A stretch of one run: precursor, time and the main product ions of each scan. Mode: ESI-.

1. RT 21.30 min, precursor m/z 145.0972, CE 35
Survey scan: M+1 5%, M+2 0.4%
145.0971 100
102.0548 9
128.0341 6
101.0708 4
56.9945 4
74.0235 2
127.0502 2
101.0594 1
84.0440 1
83.0487 1
100.9843 1
125.0347 1
118.0396 1
60.9918 1

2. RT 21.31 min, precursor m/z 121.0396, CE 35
94.9918 100
121.0395 23
94.0285 11
93.0333 5
93.0447 4

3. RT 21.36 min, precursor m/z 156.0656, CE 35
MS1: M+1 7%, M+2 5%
156.0657 100
90.9701 85
74.9924 18
113.0598 9
78.9577 6

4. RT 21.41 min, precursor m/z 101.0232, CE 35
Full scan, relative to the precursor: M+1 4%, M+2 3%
56.9945 100
60.9919 50
101.0232 33
57.0333 10
71.0126 8
73.0282 8
99.0419 5

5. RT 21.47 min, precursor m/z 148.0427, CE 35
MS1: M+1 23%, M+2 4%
74.9925 100
116.1996 37
90.9323 36
61.5795 31
66.3995 29
58.8081 27
59.8444 26
63.7941 26
65.5690 25
55.2037 23

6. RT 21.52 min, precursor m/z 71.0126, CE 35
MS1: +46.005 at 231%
71.0126 100
54.4313 7
54.5809 7

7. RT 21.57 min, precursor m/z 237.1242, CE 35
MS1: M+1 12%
166.0535 100
237.1244 73
193.1340 10

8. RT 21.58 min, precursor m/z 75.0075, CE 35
75.0075 100
72.9918 5
60.9920 1

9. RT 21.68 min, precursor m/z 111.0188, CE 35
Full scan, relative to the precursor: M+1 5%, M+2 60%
111.0189 100
68.0129 8
67.0289 5
83.0489 5

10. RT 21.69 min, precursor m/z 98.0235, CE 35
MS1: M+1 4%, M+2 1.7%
98.0235 100
70.0285 4
68.9946 1
60.9917 1

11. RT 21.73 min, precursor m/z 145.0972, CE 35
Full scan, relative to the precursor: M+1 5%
145.0972 100
102.0548 9
128.0341 8
101.0707 5
56.9945 4
127.0500 2
74.0234 2
84.0442 2
101.0594 2
83.0490 1
100.9837 1
128.0709 1
125.0341 1
118.0400 1
59.0125 1
58.0283 1
99.0914 1

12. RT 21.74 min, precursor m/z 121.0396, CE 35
94.9918 100
121.0394 25
94.0284 12

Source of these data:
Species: Saccharomyces cerevisiae
Acquired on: Thermo Q Exactive Orbitrap
Genotype: histone H3 H113N mutant
Medium: yeast Synthetic Complete Medium
Material: yeast cells
Extract: 80% methanol
Project: A pathogenic role for histone H3 copper reductase activity in a yeast model of Friedreich’s Ataxia
Accession: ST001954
